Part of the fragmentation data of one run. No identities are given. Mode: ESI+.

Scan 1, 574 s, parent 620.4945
1) 195.0354 100
2) 426.4668 32
3) 606.6530 13
4) 620.4921 11
5) 116.9677 8
6) 603.6039 2
7) 356.3967 2
8) 338.3763 2
9) 555.2754 2
10) 602.5933 2

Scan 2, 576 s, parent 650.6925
1) 650.6902 100
2) 59.0629 22
3) 592.6364 15
4) 632.6277 6
5) 551.5913 3
6) 264.2691 2
7) 648.6193 1
8) 633.6496 1
9) 550.5862 1
10) 615.6335 1

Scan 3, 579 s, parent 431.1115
1) 237.0826 100
2) 195.0353 68
3) 116.9677 18
4) 431.1135 8
5) 134.9789 4
6) 152.9886 2

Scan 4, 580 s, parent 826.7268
1) 808.7549 100
2) 809.6954 64
3) 791.6852 27
4) 264.2700 20
5) 547.4753 19
6) 553.4518 16
7) 313.2752 15
8) 502.5001 15
9) 481.4243 11
10) 685.6088 9

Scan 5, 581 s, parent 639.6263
1) 604.5358 100
2) 621.6166 76
3) 339.2910 53
4) 313.2719 47
5) 340.2948 45
6) 622.5544 9
7) 594.6354 6
8) 594.6463 6
9) 383.3258 5
10) 614.6342 5

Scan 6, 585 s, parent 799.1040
1) 411.0466 100
2) 217.0184 56
3) 605.0757 31
4) 799.1032 14
5) 587.0630 5
6) 393.0349 3
7) 795.6649 1
8) 781.0933 1

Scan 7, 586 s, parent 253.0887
1) 195.0365 100
2) 116.9686 78
3) 59.0633 48
4) 253.0907 9
5) 134.9784 7
6) 114.9530 3
7) 88.9381 3
8) 152.9899 2
9) 193.0054 1
10) 150.9559 1

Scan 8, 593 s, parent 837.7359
1) 837.7316 100
2) 552.5042 21
3) 551.4990 11
4) 820.7557 8
5) 550.4867 8
6) 524.4747 7
7) 523.4664 5
8) 578.5234 5
9) 88.0763 4
10) 820.7024 4

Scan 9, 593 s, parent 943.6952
1) 195.0358 100
2) 598.4919 79
3) 622.4854 54
4) 597.4861 47
5) 621.4869 25
6) 926.7282 22
7) 672.5115 19
8) 596.4776 18
9) 926.7787 11
10) 595.4723 10

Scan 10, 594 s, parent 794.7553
1) 523.4612 100
2) 522.4578 91
3) 549.4781 56
4) 521.4504 52
5) 548.4732 38
6) 551.4922 37
7) 550.4887 28
8) 495.4311 25
9) 494.4270 24
10) 577.5073 23

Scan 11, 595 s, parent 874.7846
1) 100.1133 100
2) 184.0736 18
3) 577.5153 17
4) 575.5038 11
5) 620.4709 7
6) 83.0871 7
7) 871.9885 7
8) 563.4966 6
9) 619.4619 5
10) 871.9452 3

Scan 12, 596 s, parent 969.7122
1) 195.0358 100
2) 624.5033 45
3) 622.4872 33
4) 623.5020 26
5) 621.4856 19
6) 952.7452 18
7) 698.5233 9
8) 648.5099 7
9) 116.9682 5
10) 311.2523 5

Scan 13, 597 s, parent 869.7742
1) 548.4745 100
2) 598.4898 67
3) 547.4716 61
4) 852.7139 57
5) 522.4587 43
6) 597.4866 30
7) 521.4554 29
8) 600.5032 23
9) 624.5053 16
10) 550.4894 15

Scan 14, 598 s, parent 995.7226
1) 195.0358 100
2) 650.5191 24
3) 649.5148 13
4) 978.7567 6
5) 116.9686 5
6) 622.4880 5
7) 621.4909 3
8) 724.5368 2
9) 648.5034 2
10) 723.5225 2

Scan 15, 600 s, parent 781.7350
1) 536.4747 100
2) 510.4582 96
3) 508.4438 91
4) 522.4583 60
5) 550.4890 58
6) 509.4547 50
7) 507.4402 49
8) 564.5051 45
9) 496.4428 45
10) 535.4705 45

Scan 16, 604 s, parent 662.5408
1) 195.0364 100
2) 468.5112 65
3) 662.5453 17
4) 116.9684 7
5) 356.3892 7
6) 645.6398 4
7) 338.3791 4
8) 627.6478 2
9) 339.3803 2
10) 340.3869 2

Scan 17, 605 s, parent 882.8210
1) 865.7120 100
2) 561.4849 77
3) 611.5009 60
4) 547.4694 59
5) 535.4706 48
6) 537.4852 38
7) 197.0806 33
8) 864.8099 32
9) 800.6732 26
10) 613.5159 25

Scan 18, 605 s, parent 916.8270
1) 603.5295 100
2) 577.5146 58
3) 617.5112 38
4) 575.5059 31
5) 605.5397 15
6) 899.7520 15
7) 643.5229 14
8) 601.5200 13
9) 604.5311 9
10) 88.0768 6

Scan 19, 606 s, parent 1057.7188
1) 1057.7085 100
2) 195.0359 66
3) 863.7122 54
4) 975.7314 51
5) 899.7016 28
6) 899.7268 17
7) 253.0889 14
8) 254.0879 7
9) 799.6719 6
10) 116.9671 5

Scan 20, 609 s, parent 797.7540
1) 524.4682 100
2) 523.4610 87
3) 525.4760 77
4) 552.4973 74
5) 551.4933 71
6) 526.4810 62
7) 522.4582 41
8) 550.4899 35
9) 497.4473 20
10) 553.5087 16

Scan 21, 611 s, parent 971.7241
1) 626.5184 100
2) 195.0363 87
3) 624.5048 86
4) 625.5181 56
5) 623.4996 56
6) 954.7601 35
7) 698.5209 24
8) 650.5206 18
9) 649.5206 9
10) 697.5153 8

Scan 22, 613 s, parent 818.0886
1) 537.4879 100
2) 509.4591 96
3) 549.4867 67
4) 523.4843 62
5) 313.2820 59
6) 509.4746 53
7) 760.6097 49
8) 578.5272 47
9) 577.5307 47
10) 547.4787 43

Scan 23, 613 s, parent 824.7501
1) 824.7510 100
2) 552.4956 20
3) 551.4911 20
4) 550.4858 14
5) 553.5010 12
6) 549.4790 8
7) 524.4659 7
8) 579.5200 6
9) 578.5179 5
10) 581.5283 5

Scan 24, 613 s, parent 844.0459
1) 195.0352 100
2) 575.4956 88
3) 184.0751 72
4) 544.5299 71
5) 588.6047 70
6) 649.6985 65
7) 521.4653 58
8) 607.6573 51
9) 276.2408 32
10) 606.6474 31

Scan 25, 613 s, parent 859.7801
1) 590.5229 100
2) 550.4910 83
3) 549.4873 49
4) 560.4741 48
5) 588.5069 46
6) 589.5180 44
7) 841.8166 39
8) 574.4899 38
9) 536.4744 37
10) 604.5370 37

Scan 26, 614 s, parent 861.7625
1) 861.7650 100
2) 590.5209 12
3) 59.0632 11
4) 562.4921 8
5) 576.5077 7
6) 561.4860 5
7) 589.5177 5
8) 575.5020 4
9) 564.5035 3
10) 844.7407 3

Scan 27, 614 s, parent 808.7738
1) 535.4695 100
2) 563.5009 78
3) 549.4855 78
4) 537.4853 77
5) 523.4704 57
6) 509.4550 55
7) 577.5175 31
8) 521.4555 22
9) 551.5031 15
10) 591.5319 7

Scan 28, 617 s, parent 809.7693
1) 536.4748 100
2) 538.4900 66
3) 564.5056 56
4) 550.4911 56
5) 535.4713 52
6) 524.4751 46
7) 537.4865 33
8) 552.5051 27
9) 549.4861 25
10) 523.4708 25

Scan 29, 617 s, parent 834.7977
1) 563.5001 100
2) 549.4847 87
3) 535.4697 78
4) 561.4852 75
5) 575.5014 50
6) 589.5174 41
7) 577.5175 33
8) 547.4713 20
9) 537.4872 17
10) 817.7250 10

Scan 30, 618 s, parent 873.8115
1) 576.5035 100
2) 602.5199 97
3) 574.4888 93
4) 604.5353 77
5) 575.5009 70
6) 550.4894 64
7) 573.4860 62
8) 601.5172 57
9) 856.7443 56
10) 549.4863 43

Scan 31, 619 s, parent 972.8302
1) 627.5338 100
2) 649.5178 67
3) 955.7725 31
4) 651.5331 24
5) 625.5175 23
6) 673.5188 23
7) 339.2903 17
8) 623.5001 7
9) 311.2380 6
10) 671.5004 4

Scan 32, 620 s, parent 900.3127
1) 576.5057 100
2) 600.5048 55
3) 628.5356 51
4) 575.5029 50
5) 882.7581 38
6) 577.5110 31
7) 602.5186 30
8) 601.5122 28
9) 883.7576 25
10) 627.5303 24

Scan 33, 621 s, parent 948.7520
1) 603.5308 100
2) 649.5154 65
3) 931.7711 36
4) 601.5185 14
5) 311.2378 13
6) 339.2900 13
7) 293.2270 7
8) 627.5317 6
9) 625.5172 6
10) 265.2525 6

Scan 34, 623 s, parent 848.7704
1) 549.4829 100
2) 575.4982 93
3) 577.5132 92
4) 603.5300 57
5) 848.7617 45
6) 831.7399 22
7) 547.4699 16
8) 551.5054 11
9) 551.0229 9
10) 265.2528 8

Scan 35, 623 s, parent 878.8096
1) 578.5126 100
2) 577.5092 79
3) 579.5153 60
4) 606.5432 43
5) 605.5359 34
6) 607.5459 33
7) 576.5037 29
8) 604.5358 13
9) 861.7660 9
10) 575.4944 4

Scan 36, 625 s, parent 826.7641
1) 826.7658 100
2) 552.4991 30
3) 553.5040 26
4) 551.4940 17
5) 554.5123 14
6) 555.5163 9
7) 550.4891 7
8) 580.5271 6
9) 525.4765 6
10) 526.4829 5

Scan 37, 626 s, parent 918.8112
1) 613.8906 100
2) 918.8091 44
3) 614.8954 32
4) 612.8854 8
5) 88.0773 4
6) 615.8959 2
7) 605.5511 2

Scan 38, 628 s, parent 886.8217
1) 577.5174 100
2) 563.5023 78
3) 613.5169 51
4) 587.5014 44
5) 869.7547 33
6) 868.8464 28
7) 615.5327 25
8) 601.5156 22
9) 617.5473 18
10) 565.5172 17

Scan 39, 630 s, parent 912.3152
1) 912.3118 100
2) 589.5172 48
3) 613.5180 42
4) 603.5318 42
5) 577.5170 32
6) 609.8607 28
7) 895.7717 27
8) 608.8578 27
9) 607.8500 24
10) 591.5311 24

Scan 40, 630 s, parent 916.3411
1) 916.3370 100
2) 611.8774 63
3) 612.8848 56
4) 613.8895 22
5) 610.8718 6
6) 614.8923 3
7) 59.0630 2
8) 913.4059 1

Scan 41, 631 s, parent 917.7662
1) 917.7601 100
2) 613.8892 65
3) 612.8844 56
4) 614.8934 5
5) 611.8786 4
6) 59.0629 2
7) 900.8601 1
8) 611.9471 1

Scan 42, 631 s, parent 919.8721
1) 614.8934 100
2) 613.8893 48
3) 615.8947 29
4) 100.1125 8
5) 88.0774 3
6) 917.7391 2
7) 612.8836 2
8) 606.5446 1
9) 616.9020 1
10) 605.5522 1

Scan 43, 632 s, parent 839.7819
1) 839.7750 100
2) 565.5087 21
3) 566.5131 19
4) 564.5020 11
5) 553.5070 11
6) 552.4994 9
7) 551.4951 9
8) 554.5065 7
9) 539.4911 6
10) 563.5004 6

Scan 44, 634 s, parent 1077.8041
1) 195.0357 100
2) 1077.7986 92
3) 883.7605 21
4) 116.9681 4
5) 881.7401 2
6) 152.9885 2
7) 851.7870 2
8) 882.7651 1

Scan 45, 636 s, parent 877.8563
1) 578.5164 100
2) 577.5133 87
3) 604.5330 73
4) 603.5297 51
5) 606.5489 23
6) 576.5043 20
7) 860.7740 17
8) 605.5495 12
9) 575.5011 11
10) 550.4895 9

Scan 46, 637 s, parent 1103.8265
1) 195.0361 100
2) 1103.8142 60
3) 909.7725 28
4) 908.7822 11
5) 651.5285 7
6) 655.5712 6
7) 577.5259 5
8) 881.7305 4
9) 851.7943 4
10) 116.9691 3

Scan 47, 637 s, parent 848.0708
1) 575.5010 100
2) 576.5104 83
3) 577.5244 81
4) 578.5010 44
5) 549.4843 43
6) 565.5030 37
7) 550.4843 29
8) 547.4718 29
9) 548.4734 25
10) 576.4904 22

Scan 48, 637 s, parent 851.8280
1) 578.5177 100
2) 577.5140 80
3) 552.5017 80
4) 551.4994 63
5) 550.4885 43
6) 580.5329 37
7) 549.4857 29
8) 579.5319 22
9) 606.5517 18
10) 605.5482 7

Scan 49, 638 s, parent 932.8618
1) 932.8549 100
2) 100.1130 12
3) 632.5620 1
4) 649.5213 1
5) 606.5466 1
6) 626.5229 1
7) 83.0866 1
8) 633.5618 1
9) 929.8992 1
10) 650.5114 1

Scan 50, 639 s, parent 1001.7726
1) 1001.7700 100
2) 195.0355 82
3) 603.5316 23
4) 653.5527 17
5) 919.7583 14
6) 577.5258 14
7) 896.8834 12
8) 941.7744 11
9) 629.5459 10
10) 984.7123 8

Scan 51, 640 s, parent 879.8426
1) 579.5240 100
2) 580.5274 78
3) 578.5200 66
4) 606.5449 53
5) 605.5406 51
6) 577.5131 26
7) 604.5370 26
8) 607.5553 17
9) 608.5577 14
10) 576.5046 9

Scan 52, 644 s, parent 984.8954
1) 984.8832 100
2) 100.1131 10
3) 981.7382 1
4) 83.0866 1
5) 981.6622 1
6) 702.5485 1

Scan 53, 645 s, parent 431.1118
1) 237.0832 100
2) 195.0363 80
3) 116.9689 20
4) 431.1121 8
5) 134.9790 4
6) 152.9915 1

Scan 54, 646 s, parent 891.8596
1) 592.5342 100
2) 591.5314 71
3) 618.5519 59
4) 578.5202 56
5) 604.5369 54
6) 606.5518 48
7) 590.5203 47
8) 577.5170 36
9) 617.5489 30
10) 603.5332 29

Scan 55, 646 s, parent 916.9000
1) 617.5463 100
2) 603.5312 77
3) 589.5178 30
4) 591.5333 29
5) 631.5646 28
6) 643.5652 24
7) 899.8026 23
8) 629.5494 22
9) 577.5184 17
10) 615.5341 15

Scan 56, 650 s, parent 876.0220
1) 576.5037 100
2) 604.5379 74
3) 575.4990 52
4) 577.5204 32
5) 603.5209 22
6) 602.5159 21
7) 601.5198 20
8) 857.7589 20
9) 578.5132 17
10) 858.7697 12

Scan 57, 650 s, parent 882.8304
1) 882.8268 100
2) 580.5284 29
3) 581.5356 26
4) 608.5578 20
5) 582.5430 18
6) 579.5247 18
7) 609.5607 16
8) 607.5552 13
9) 583.5444 12
10) 578.5186 7

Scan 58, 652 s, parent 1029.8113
1) 195.0345 100
2) 1029.7968 99
3) 969.7949 7
4) 947.8176 5
5) 707.5996 4
6) 116.9678 4
7) 871.7622 4
8) 603.5335 4
9) 883.7603 3
10) 947.7721 3

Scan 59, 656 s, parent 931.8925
1) 632.5657 100
2) 630.5517 75
3) 631.5637 68
4) 604.5367 63
5) 606.5517 62
6) 658.5834 51
7) 580.5366 46
8) 629.5485 46
9) 914.8233 45
10) 603.5330 42

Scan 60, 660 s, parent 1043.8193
1) 1043.8198 100
2) 195.0352 80
3) 961.8132 36
4) 885.7910 5
5) 687.6277 5
6) 116.9669 4
7) 761.6064 1
8) 1032.9170 1
9) 687.6694 1
10) 265.2548 1

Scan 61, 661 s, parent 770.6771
1) 369.3515 100
2) 770.6763 52
3) 629.5506 7
4) 753.6384 3
5) 161.1321 3
6) 135.1183 2
7) 243.2111 2
8) 259.2419 2
9) 147.1163 2
10) 203.1810 1

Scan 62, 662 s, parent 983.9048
1) 966.8542 100
2) 684.5992 67
3) 606.5535 55
4) 682.5831 41
5) 632.5679 37
6) 605.5496 36
7) 660.5995 36
8) 656.5678 33
9) 683.5945 32
10) 631.5649 22

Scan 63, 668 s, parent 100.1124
1) 55.0578 100
2) 83.0878 76
3) 100.1147 51
4) 53.0413 2
5) 53.0480 1
6) 67.0595 1
7) 67.9963 1

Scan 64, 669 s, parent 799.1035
1) 411.0465 100
2) 217.0185 58
3) 605.0701 34
4) 799.0998 16
5) 587.0605 4
6) 393.0374 3

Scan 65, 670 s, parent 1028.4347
1) 635.9404 100
2) 1028.4277 88
3) 634.9339 61
4) 100.1149 8
5) 88.0776 7
6) 903.3561 5
7) 761.0100 5
8) 195.0368 5
9) 1014.8591 5
10) 636.9261 5

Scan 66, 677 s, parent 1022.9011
1) 1022.9047 100
2) 940.8356 92
3) 592.6746 35
4) 828.7461 13
5) 675.6267 10
6) 687.6280 7
7) 1005.8770 4
8) 237.0830 4
9) 677.6420 3
10) 786.6967 3

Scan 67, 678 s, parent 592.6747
1) 592.6708 100
2) 590.7809 5
3) 340.3942 1
4) 284.3321 1

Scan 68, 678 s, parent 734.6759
1) 369.3508 100
2) 184.0732 68
3) 592.6729 43
4) 734.6767 37
5) 675.5952 15
6) 383.3652 14
7) 717.6511 7
8) 185.0775 6
9) 594.2703 5
10) 340.3986 5

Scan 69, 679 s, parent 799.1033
1) 411.0467 100
2) 217.0185 57
3) 605.0718 33
4) 799.0990 15
5) 369.3516 10
6) 587.0631 4
7) 393.0364 3

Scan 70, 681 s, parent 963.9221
1) 663.6174 100
2) 664.6221 86
3) 662.6130 66
4) 689.6331 47
5) 690.6392 44
6) 661.6045 40
7) 577.5114 37
8) 692.6508 36
9) 691.6487 35
10) 578.5187 33

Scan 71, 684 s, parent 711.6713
1) 711.6699 100
2) 384.3708 35
3) 59.0626 32
4) 369.3522 29
5) 383.3652 28
6) 370.3603 25
7) 702.9543 22
8) 694.6815 17
9) 287.2636 9
10) 302.2863 7

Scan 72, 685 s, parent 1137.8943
1) 1137.8844 100
2) 195.0357 55
3) 116.9685 3
4) 943.8355 2
5) 965.8458 2
6) 967.8421 1
7) 992.8576 1
8) 991.8622 1
9) 967.8802 1
10) 979.8597 1

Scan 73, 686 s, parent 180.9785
1) 98.9755 100
2) 180.9776 72
3) 121.1229 56
4) 61.0671 47
5) 139.9707 44
6) 152.0596 39
7) 120.9629 38
8) 163.9689 37
9) 140.0017 26
10) 122.9792 23

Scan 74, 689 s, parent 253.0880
1) 195.0372 100
2) 116.9691 79
3) 59.0636 48
4) 253.0897 10
5) 134.9788 7
6) 114.9526 3
7) 88.9380 3
8) 152.9903 2
9) 193.0034 2
10) 150.9565 2

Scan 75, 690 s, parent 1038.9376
1) 1038.9366 100
2) 1021.9095 12
3) 715.6561 11
4) 739.6574 8
5) 687.6247 7
6) 689.6401 4
7) 627.5295 4
8) 655.5641 4
9) 661.6143 2
10) 765.6681 2

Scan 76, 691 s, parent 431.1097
1) 237.0829 100
2) 195.0361 78
3) 116.9673 23
4) 431.1107 7
5) 134.9789 3
6) 152.9892 1

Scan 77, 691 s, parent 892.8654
1) 619.5997 100
2) 892.8609 85
3) 593.5839 44
4) 621.6150 41
5) 875.8406 13
6) 549.4885 11
7) 577.5182 11
8) 647.6288 7
9) 591.5302 3
10) 605.5454 3

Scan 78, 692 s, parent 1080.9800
1) 1080.9719 100
2) 995.8861 25
3) 844.9534 8
4) 59.0631 2
5) 195.0379 2
6) 1005.8614 2
7) 780.6920 2
8) 1063.9808 1
9) 1020.8009 1
10) 1063.9530 1

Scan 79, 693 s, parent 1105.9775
1) 1105.9821 100
2) 1020.8961 24
3) 1045.8503 7
4) 941.8776 4
5) 1088.9513 3
6) 941.8344 2
7) 59.0625 2
8) 806.7038 2
9) 1046.8003 1
10) 911.8290 1

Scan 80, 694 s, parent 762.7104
1) 369.3512 100
2) 383.3666 77
3) 762.7061 67
4) 620.6997 63
5) 184.0737 38
6) 301.2889 12
7) 745.6793 11
8) 313.2919 7
9) 185.0754 6
10) 618.6973 6

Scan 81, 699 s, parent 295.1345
1) 195.0353 100
2) 237.0826 91
3) 116.9677 58
4) 134.9776 7
5) 196.0373 5
6) 152.9888 3
7) 295.1345 3
8) 114.9535 2
9) 88.9367 1
10) 177.0252 1

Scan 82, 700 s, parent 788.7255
1) 184.0728 100
2) 369.3503 48
3) 729.6472 30
4) 788.7192 30
5) 383.3633 17
6) 301.2909 6
7) 771.6957 6
8) 620.7025 5
9) 186.0760 4
10) 161.1306 4

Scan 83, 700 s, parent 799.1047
1) 411.0455 100
2) 217.0173 64
3) 605.0706 31
4) 799.0988 15
5) 393.0359 3
6) 587.0690 2

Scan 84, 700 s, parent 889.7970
1) 889.7895 100
2) 590.5211 12
3) 59.0615 5
4) 872.7504 5
5) 604.5582 4
6) 621.6924 4
7) 589.5231 4
8) 620.6982 4
9) 602.5102 3
10) 621.7158 3

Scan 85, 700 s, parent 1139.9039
1) 1139.9088 100
2) 195.0364 73
3) 994.8781 9
4) 996.9172 4
5) 116.9663 3
6) 715.6586 3
7) 969.8677 2
8) 969.8408 2
9) 627.5079 2
10) 967.8785 2

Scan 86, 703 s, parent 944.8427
1) 603.5321 100
2) 621.6165 72
3) 671.6304 42
4) 601.5209 12
5) 577.5184 12
6) 631.5612 9
7) 927.8693 9
8) 59.0625 6
9) 645.5903 6
10) 369.3533 6

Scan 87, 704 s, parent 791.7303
1) 791.7337 100
2) 650.5190 82
3) 733.5610 71
4) 748.4873 36
5) 59.0637 22
6) 606.5528 19
7) 621.6972 18
8) 774.5954 16
9) 620.7300 13
10) 583.9565 13

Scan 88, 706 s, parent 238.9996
1) 239.0017 100
2) 116.9680 43
3) 197.0423 39
4) 117.9695 21
5) 163.0764 18
6) 196.0430 10
7) 105.0352 9
8) 222.1370 9
9) 88.9383 8
10) 180.9752 6

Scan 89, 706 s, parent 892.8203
1) 892.8185 100
2) 591.5267 11
3) 807.6763 6
4) 551.4896 6
5) 593.5322 5
6) 369.3487 5
7) 827.6677 4
8) 857.6803 4
9) 875.7219 4
10) 845.6676 4

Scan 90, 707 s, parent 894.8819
1) 621.6146 100
2) 894.8692 39
3) 551.5021 12
4) 877.8681 9
5) 593.5729 3
6) 593.5954 3
7) 649.6415 2
8) 829.6588 2
9) 549.4839 1
10) 619.6223 1

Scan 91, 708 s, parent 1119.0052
1) 1118.9980 100
2) 1101.9731 12
3) 819.7161 11
4) 845.7318 5
5) 577.5147 5
6) 605.5488 2
7) 603.5303 2
8) 817.7084 2
9) 847.7493 2
10) 575.4990 1

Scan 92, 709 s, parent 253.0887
1) 195.0363 100
2) 116.9684 82
3) 59.0632 45
4) 253.0894 10
5) 134.9786 7
6) 114.9535 3
7) 193.0022 3
8) 152.9897 3
9) 88.9379 3
10) 150.9562 2

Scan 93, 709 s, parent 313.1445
1) 91.0556 100
2) 149.0237 93
3) 313.1406 38
4) 296.1928 28
5) 269.0378 26
6) 226.9894 25
7) 205.0838 22
8) 295.0828 18
9) 187.0303 16
10) 253.2109 14

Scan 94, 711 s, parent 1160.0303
1) 1160.0278 100
2) 995.9061 15
3) 59.0632 2
4) 1099.8175 2
5) 997.8857 2
6) 1142.9032 1
7) 1099.9659 1
8) 1021.8947 1
9) 965.8973 1
10) 1099.9314 1

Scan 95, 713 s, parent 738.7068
1) 369.3514 100
2) 738.7133 30
3) 383.3688 10
4) 721.7041 3
5) 287.2702 2
6) 301.2840 2
7) 703.5728 2
8) 161.1308 2
9) 135.1151 2
10) 243.2108 2

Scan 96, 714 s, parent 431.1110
1) 237.0828 100
2) 195.0359 67
3) 116.9676 20
4) 431.1092 9
5) 134.9790 4
6) 152.9905 1

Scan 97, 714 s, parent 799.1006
1) 411.0465 100
2) 217.0178 55
3) 605.0749 32
4) 799.0981 18
5) 587.0627 6
6) 500.5141 3
7) 530.5301 3
8) 393.0373 3

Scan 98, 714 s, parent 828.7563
1) 369.3512 100
2) 828.7488 95
3) 592.6725 17
4) 634.7214 7
5) 811.7376 3
6) 161.1340 2
7) 243.2096 2
8) 257.2278 2
9) 147.1168 2
10) 135.1158 1

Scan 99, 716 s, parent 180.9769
1) 98.9765 100
2) 122.9830 81
3) 121.1212 72
4) 140.0011 67
5) 138.9722 38
6) 109.0810 34
7) 152.0581 30
8) 54.9888 24
9) 61.0677 22
10) 64.9301 20

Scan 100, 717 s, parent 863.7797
1) 863.7805 100
2) 648.7345 72
3) 564.5107 15
4) 592.5287 8
5) 578.5240 6
6) 59.0623 4
7) 646.6665 4
8) 589.5079 3
9) 575.5150 3
10) 577.5132 3

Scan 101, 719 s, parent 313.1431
1) 149.0241 100
2) 91.0556 75
3) 295.0880 22
4) 205.0830 21
5) 313.1454 16
6) 105.0296 14
7) 269.0329 14
8) 296.1941 10
9) 192.9471 8
10) 269.0482 6

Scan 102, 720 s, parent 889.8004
1) 889.7935 100
2) 649.7392 13
3) 590.5203 7
4) 648.7353 6
5) 59.0626 5
6) 604.5331 5
7) 589.5089 5
8) 603.5412 4
9) 782.5687 3
10) 618.5610 2

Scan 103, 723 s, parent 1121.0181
1) 1121.0148 100
2) 1103.9844 14
3) 821.7318 13
4) 603.5322 4
5) 847.7476 4
6) 577.5159 3
7) 819.7192 3
8) 605.5490 2
9) 849.7651 2
10) 575.5004 1

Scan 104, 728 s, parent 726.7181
1) 369.3517 100
2) 726.7122 20
3) 648.7342 16
4) 161.1318 2
5) 147.1158 2
6) 685.4331 2
7) 666.4951 1
8) 175.1479 1
9) 243.2094 1
10) 287.2740 1

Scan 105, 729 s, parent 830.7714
1) 369.3515 100
2) 830.7726 81
3) 813.7420 5
4) 636.7069 4
5) 161.1323 2
6) 147.1156 2
7) 243.2103 2
8) 648.7463 2
9) 175.1490 1
10) 257.2255 1

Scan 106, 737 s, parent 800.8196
1) 800.8193 100
2) 532.5433 71
3) 502.5331 71
4) 264.2699 6
5) 560.5783 4
6) 530.5645 4
7) 411.0460 3
8) 504.5185 2
9) 412.0484 2
10) 474.5088 2

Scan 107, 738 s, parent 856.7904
1) 369.3516 100
2) 856.7810 89
3) 620.7075 10
4) 662.7520 7
5) 839.7608 5
6) 161.1325 2
7) 243.2108 2
8) 147.1171 1
9) 257.2278 1
10) 287.2728 1

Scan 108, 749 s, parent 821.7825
1) 550.4905 100
2) 59.0628 66
3) 548.4782 43
4) 549.4849 36
5) 522.4542 30
6) 576.5051 29
7) 547.4745 24
8) 521.4546 22
9) 433.0275 16
10) 763.5985 16

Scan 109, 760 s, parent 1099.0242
1) 1099.0336 100
2) 799.7527 30
3) 603.5325 11
4) 825.7632 4
5) 577.5172 4
6) 827.7812 3
7) 1082.0081 3
8) 771.7181 2
9) 575.5108 1
10) 631.5567 1

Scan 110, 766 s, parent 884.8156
1) 884.8127 100
2) 369.3517 93
3) 648.7355 12
4) 690.7831 7
5) 867.7912 6
6) 161.1324 2
7) 243.2112 1
8) 147.1168 1
9) 287.2730 1
10) 135.1160 1

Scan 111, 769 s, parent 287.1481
1) 287.1472 100
2) 116.9680 72
3) 113.0607 59
4) 270.2145 41
5) 270.2789 39
6) 194.9989 26
7) 59.0626 23
8) 193.0028 22
9) 104.9927 22
10) 227.0403 21

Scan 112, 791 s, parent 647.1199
1) 453.0939 100
2) 259.0648 96
3) 217.0171 48
4) 411.0455 17
5) 647.1227 9
6) 542.8562 2
7) 452.9700 2
8) 587.1006 2

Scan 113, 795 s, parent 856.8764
1) 856.8803 100
2) 588.6073 33
3) 532.5446 29
4) 558.5968 28
5) 502.5350 25
6) 264.2680 4
7) 560.5776 3
8) 761.5000 2
9) 791.5471 2
10) 530.5664 2

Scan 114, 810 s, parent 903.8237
1) 903.8152 100
2) 604.5380 49
3) 603.5354 23
4) 578.5204 3
5) 630.5496 2
6) 606.5459 2
7) 886.7883 2
8) 602.5218 1
9) 632.5679 1
10) 576.5008 1

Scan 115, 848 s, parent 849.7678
1) 849.7706 100
2) 550.4901 18
3) 578.5212 15
4) 576.5083 15
5) 549.4863 12
6) 577.5184 7
7) 575.5001 6
8) 604.5334 3
9) 603.5334 3
10) 552.5067 2

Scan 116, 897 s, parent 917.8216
1) 917.8217 100
2) 59.0630 6
3) 832.5720 3
4) 618.5532 1
5) 822.4689 1
6) 914.8939 1
7) 852.5121 1
8) 840.4850 1
9) 723.4926 1
10) 750.4595 1

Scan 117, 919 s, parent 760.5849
1) 760.5814 100
2) 184.0732 23
3) 125.0010 1

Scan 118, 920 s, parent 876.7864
1) 876.7986 100
2) 577.5170 59
3) 603.5327 29
4) 605.5443 6
5) 575.5023 4
6) 604.5347 2
7) 576.5043 2
8) 549.4903 2
9) 859.7656 2
10) 579.5347 2

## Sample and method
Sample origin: Homo sapiens
Run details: material: cultured liver cells; strain: Huh-7; method: positive mode QTOF
Dataset: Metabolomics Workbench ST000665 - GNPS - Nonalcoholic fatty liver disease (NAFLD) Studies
